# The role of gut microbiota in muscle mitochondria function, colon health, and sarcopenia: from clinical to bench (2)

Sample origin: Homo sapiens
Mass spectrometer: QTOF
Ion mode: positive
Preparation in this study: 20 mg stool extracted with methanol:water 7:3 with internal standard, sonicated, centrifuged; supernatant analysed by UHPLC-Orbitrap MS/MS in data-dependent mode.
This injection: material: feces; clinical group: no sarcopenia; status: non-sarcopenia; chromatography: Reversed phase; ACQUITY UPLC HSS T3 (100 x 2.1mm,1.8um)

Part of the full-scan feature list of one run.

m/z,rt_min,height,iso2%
158.963,0.20,3.7e2,-
959.959,0.27,3.3e2,-
925.012,0.28,2.5e2,-
130.159,0.40,2.9e2,-
959.960,0.50,2.8e2,-
130.159,0.54,3.9e2,-
925.013,0.56,2.4e2,-
158.963,0.60,3.2e2,-
207.050,0.68,5.8e2,-
530.980,0.69,8.0e2,-
351.001,0.69,5.4e2,-
319.150,0.69,4.0e2,-
319.894,0.69,3.3e2,-
644.930,0.70,1.1e3,-
622.936,0.70,8.5e2,-
704.939,0.70,7.8e2,-
220.942,0.70,6.7e2,-
628.956,0.70,6.2e2,-
400.921,0.70,5.6e2,-
726.932,0.70,5.4e2,-
223.025,0.70,5.2e2,-
624.936,0.70,3.6e2,-
594.875,0.71,1.0e3,-
638.910,0.71,9.2e2,-
720.912,0.71,8.0e2,-
580.900,0.71,6.3e2,-
742.906,0.71,6.2e2,-
498.898,0.71,5.9e2,-
482.924,0.71,5.7e2,-
676.878,0.71,5.6e2,-
736.887,0.71,4.5e2,-
384.947,0.71,4.0e2,-
474.905,0.72,6.0e2,-
558.907,0.72,5.3e2,-
722.910,0.72,3.6e2,-
146.165,0.73,7.8e2,-
279.954,0.73,9.6e2,-
292.876,0.73,4.7e2,-
114.893,0.74,9.5e2,-
357.142,0.78,8.7e2,-
263.196,0.79,9.1e2,-
234.916,0.79,5.9e2,-
140.995,0.79,4.6e2,-
79.042,0.81,8.0e2,-
132.138,0.81,7.9e2,-
279.998,0.81,7.5e2,-
107.127,0.81,5.0e2,-
138.092,0.82,1.0e3,-
116.107,0.82,5.6e2,-
183.113,0.82,5.5e2,-
152.069,0.83,9.3e2,-
152.106,0.83,9.0e2,-
242.042,0.83,7.6e2,-
132.113,0.83,7.5e2,-
213.124,0.83,7.2e2,-
196.133,0.83,6.9e2,-
117.054,0.83,6.6e2,-
294.037,0.83,5.8e2,-
123.092,0.83,5.2e2,-
243.134,0.83,4.6e2,-
153.102,0.83,4.2e2,-
363.068,0.83,6.7e2,-
148.061,0.83,6.6e2,-
297.181,0.83,6.5e2,-
283.165,0.83,6.0e2,-
130.108,0.83,5.1e2,-
135.092,0.83,4.7e2,-
154.097,0.84,1.0e3,-
70.065,0.84,9.0e2,-
187.180,0.84,7.2e2,-
84.045,0.84,6.3e2,-
128.107,0.84,5.7e2,-
190.144,0.84,4.9e2,-
180.102,0.85,1.1e3,-
210.112,0.85,6.3e2,-
241.154,0.85,6.3e2,-
87.044,0.85,5.8e2,-
197.129,0.85,5.8e2,-
114.091,0.85,5.7e2,-
158.118,0.85,5.1e2,-
220.119,0.86,1.1e3,-
277.069,0.87,5.0e2,-
261.094,0.87,4.4e2,-
122.500,0.88,1.1e3,-
305.021,0.88,1.1e3,-
278.954,0.88,7.3e2,-
117.023,0.88,5.9e2,-
317.040,0.88,5.9e2,-
225.010,0.88,5.5e2,-
102.970,0.88,4.5e2,-
245.012,0.88,3.3e2,-
74.479,0.89,1.1e3,-
333.017,0.89,1.1e3,-
385.028,0.89,1.0e3,-
256.964,0.89,9.8e2,-
304.024,0.89,9.0e2,-
416.979,0.89,8.2e2,-
262.980,0.89,7.5e2,-
322.990,0.89,7.5e2,-
338.967,0.89,6.3e2,-
